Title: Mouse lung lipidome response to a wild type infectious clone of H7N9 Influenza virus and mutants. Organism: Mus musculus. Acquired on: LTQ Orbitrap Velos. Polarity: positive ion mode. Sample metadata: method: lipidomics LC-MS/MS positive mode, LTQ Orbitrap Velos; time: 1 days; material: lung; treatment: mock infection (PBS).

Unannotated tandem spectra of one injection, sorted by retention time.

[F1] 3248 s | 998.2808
[248.932;5  281.070;22  282.252;13  286.086;5  326.118;8  341.069;14  342.023;15  355.147;41  356.191;32  371.118;16  372.108;5  429.105;69  430.145;33  445.134;6  446.203;16  503.198;40  504.208;81  519.213;13  520.247;12  742.320;5  816.493;7  962.019;7  964.282;100  964.937;4  981.115;6  981.968;6]

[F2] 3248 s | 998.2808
[267.059;10  281.007;15  341.133;15  355.091;19  371.236;18  429.104;45  445.143;9  503.126;57  725.036;5  962.457;19  963.323;100]

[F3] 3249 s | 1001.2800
[269.095;4  281.078;10  281.991;9  355.033;4  356.229;8  357.145;8  371.094;7  372.122;9  429.141;11  430.144;13  431.153;12  432.117;13  445.995;8  448.205;6  503.005;9  504.086;11  505.067;15  506.162;4  942.788;6  958.662;4  964.871;14  966.217;100  966.988;5]

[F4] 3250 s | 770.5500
[184.020;61  184.927;5  627.660;8  628.643;14  629.613;100  711.553;6  727.506;7]

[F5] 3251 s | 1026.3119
[265.024;5  267.017;13  280.990;46  324.944;6  340.959;30  355.040;59  371.059;41  415.083;5  429.055;100  445.084;28  503.096;87  519.244;10  725.337;4  963.101;44]

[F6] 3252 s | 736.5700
[184.072;100  185.076;24  186.077;10]

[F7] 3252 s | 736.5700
[184.035;100  185.019;25  185.997;10]

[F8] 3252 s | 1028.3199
[249.078;20  267.094;7  268.089;12  269.004;9  281.099;38  282.094;15  283.123;28  295.235;9  298.993;7  325.206;8  326.978;12  341.097;30  342.055;18  343.032;9  355.156;53  356.087;29  357.253;19  371.125;38  372.144;36  373.032;24  429.231;100  430.165;62  431.135;65  445.048;26  446.199;16  447.376;17  503.354;47  504.403;58  505.252;54  578.289;7  667.220;6  669.037;7  726.080;19  963.145;8  964.426;17  965.375;68]

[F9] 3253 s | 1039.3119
[488.475;13  573.597;18  606.321;11  650.248;13  669.234;7  679.407;32  707.433;10  742.784;14  759.101;13  782.711;42  792.817;12  940.979;10  943.635;5  951.540;6  979.893;68  1007.109;12  1022.001;100]

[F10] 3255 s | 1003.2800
[281.053;7  284.045;5  342.999;5  344.114;7  356.159;4  357.116;6  372.330;4  373.009;5  429.121;6  430.175;7  431.200;11  432.159;12  448.154;5  505.372;11  506.267;14  507.094;7  596.328;6  968.183;100]

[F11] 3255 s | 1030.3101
[209.053;13  267.092;17  268.016;15  269.137;13  281.100;31  282.032;25  283.113;7  327.044;12  341.158;33  342.066;31  343.016;31  355.175;49  357.096;49  358.185;9  371.247;21  372.209;22  373.244;34  384.362;17  429.441;66  430.202;56  431.207;68  432.256;67  433.215;28  445.256;11  447.039;45  448.180;45  449.316;10  503.219;37  504.178;52  505.232;56  506.285;67  507.156;30  521.304;30  595.169;9  965.408;19  967.390;100]

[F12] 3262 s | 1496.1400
[734.611;57  735.648;94  736.663;46  748.649;8  749.649;14  750.705;10  760.628;56  761.646;100  762.632;57  774.753;7  775.737;15  776.750;10  918.836;6  944.746;6  945.721;4  1437.264;12]

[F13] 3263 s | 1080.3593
[281.164;16  348.227;19  393.181;39  408.325;24  419.263;7  429.280;30  465.436;48  466.344;18  484.314;20  504.234;12  532.434;34  549.222;5  659.946;11  716.597;32  722.567;13  737.848;37  742.498;27  761.838;18  776.807;21  777.769;23  780.601;27  798.689;7  844.946;19  850.502;7  852.674;9  927.031;25  986.732;23  1006.637;33  1008.017;9  1016.212;18  1023.246;13  1044.167;19  1062.036;100  1062.924;67  1063.893;15]

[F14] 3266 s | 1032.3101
[267.145;16  268.043;12  269.004;14  281.120;14  283.128;37  284.192;14  285.271;14  286.186;13  343.128;38  344.083;23  355.105;26  356.133;17  357.270;23  358.055;20  359.018;40  360.152;33  372.086;18  373.154;32  429.199;21  430.118;36  431.197;46  432.192;28  433.167;43  434.019;22  448.160;28  504.194;22  505.208;33  506.254;56  507.232;27  508.215;32  580.300;14  827.039;13  968.367;29  969.291;100  1014.004;27  1014.877;12]

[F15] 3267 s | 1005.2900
[309.223;1  970.273;1  1005.302;100]

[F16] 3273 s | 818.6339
[184.014;10  633.692;12  677.690;36  759.663;5  760.677;100  775.708;5  800.766;5]

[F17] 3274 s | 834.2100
[184.029;25  267.006;7  281.024;6  341.026;13  355.101;19  371.130;30  429.134;26  445.139;30  519.164;6  649.575;4  650.629;14  773.609;9  774.613;100  775.589;28]

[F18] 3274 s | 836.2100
[184.007;100  185.022;10  266.977;7  268.030;4  269.062;4  281.023;8  341.025;14  341.979;7  343.013;10  355.079;21  356.057;14  357.039;16  371.055;30  372.126;15  373.105;25  429.100;22  430.112;16  431.136;23  445.089;28  446.099;17  447.084;37  521.179;9  651.610;42  775.633;4  776.651;20  777.653;5]

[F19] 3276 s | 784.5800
[184.022;25  600.594;15  601.584;8  723.820;13  724.615;100  725.531;46]

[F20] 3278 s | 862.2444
[184.039;100  184.901;9  207.040;6  207.988;7  222.980;6  267.068;16  281.052;13  325.171;5  341.034;27  355.104;42  371.108;58  429.121;63  445.126;57  447.014;12  474.957;4  478.480;7  502.461;6  503.206;10  519.306;10  605.391;7  606.490;6  655.659;14  676.623;12  677.688;23  760.750;6  775.683;21  801.685;12  802.634;12  803.565;5  843.607;5  844.712;24]

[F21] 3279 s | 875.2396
[184.096;27  222.048;14  292.091;88  293.124;18  478.571;13  479.415;14  505.433;37  514.277;11  590.429;12  593.476;15  617.398;10  618.295;10  619.308;10  630.732;10  632.760;12  634.427;16  661.065;11  662.926;14  689.703;46  690.718;32  691.573;30  728.810;12  756.698;14  769.888;14  775.576;10  794.689;15  797.728;10  811.953;12  814.646;56  815.574;100  816.635;38  829.806;11  830.817;12  838.785;16  856.681;92  857.756;73]

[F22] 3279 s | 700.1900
[207.056;8  237.033;100  311.092;14  337.287;10  355.130;7  364.290;30  385.147;6  682.581;9]

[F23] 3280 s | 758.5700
[184.030;90  574.532;11  575.595;6  697.542;9  698.560;100  699.543;49]

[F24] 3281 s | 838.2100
[183.999;100  185.089;19  266.985;8  268.041;6  269.032;7  283.069;8  341.074;11  342.122;11  343.049;16  345.046;8  355.051;17  356.075;12  357.152;24  358.067;9  359.130;8  371.102;17  372.062;20  373.083;41  374.100;15  375.043;13  429.177;8  430.071;14  431.081;34  432.110;17  433.073;14  445.153;17  446.101;12  447.099;42  448.106;23  449.118;22  521.175;7  523.223;8  651.628;7  652.617;43  653.615;81  756.719;20]

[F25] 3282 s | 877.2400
[241.046;8  300.069;73  355.031;7  356.075;8  408.406;8  478.345;63  479.280;21  504.423;67  505.536;44  506.446;7  516.397;8  532.348;7  534.329;36  535.332;21  560.359;100  561.488;40  577.486;11  578.642;21  621.605;10  633.585;8  691.517;12  728.356;7  736.883;10  745.863;9  747.064;7  753.599;14  758.629;12  760.573;15  791.771;7  816.743;36  817.571;47  841.890;19  843.465;8  847.149;17  859.043;46  859.758;19]

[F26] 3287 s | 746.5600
[184.080;12  577.644;5  603.667;8  604.736;15  605.675;100  703.599;6]

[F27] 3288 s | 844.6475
[184.101;19  562.306;6  588.459;4  605.617;5  659.743;100  660.565;4  703.726;60  784.671;14  785.585;16  786.623;13  798.825;4  826.736;30  827.786;5]

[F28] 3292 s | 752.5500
[363.316;28  364.277;50  365.261;12  366.303;5  388.316;9  389.372;22  390.310;100  391.272;11  392.299;6  611.588;91  734.656;27]

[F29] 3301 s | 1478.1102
[551.582;4  560.617;7  651.469;8  718.787;73  719.697;11  732.857;9  733.576;6  734.679;39  735.789;8  736.681;6  743.681;26  744.505;100  745.587;11  747.555;8  748.755;34  756.854;15  757.827;5  758.786;32  760.678;62  775.254;11  837.623;9  858.522;5  868.873;4  877.703;12  901.500;6  917.852;12  927.696;13  943.748;5  944.791;5  1050.306;7  1107.564;6  1272.311;12  1316.819;11  1346.146;9  1414.989;8  1459.852;19]

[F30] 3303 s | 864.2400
[183.965;70  283.274;21  284.057;5  355.204;26  356.182;11  357.141;23  371.052;23  372.189;8  373.066;21  429.132;31  430.131;9  431.110;17  445.162;16  447.196;20  449.124;7  502.913;8  577.508;26  655.109;7  656.744;9  678.785;9  679.689;30  726.967;5  761.737;7  765.668;10  766.821;6  776.724;8  782.631;100  784.078;8  800.719;5  801.595;5  804.349;31  805.696;37  813.867;7  815.305;12  829.252;12  846.326;17]
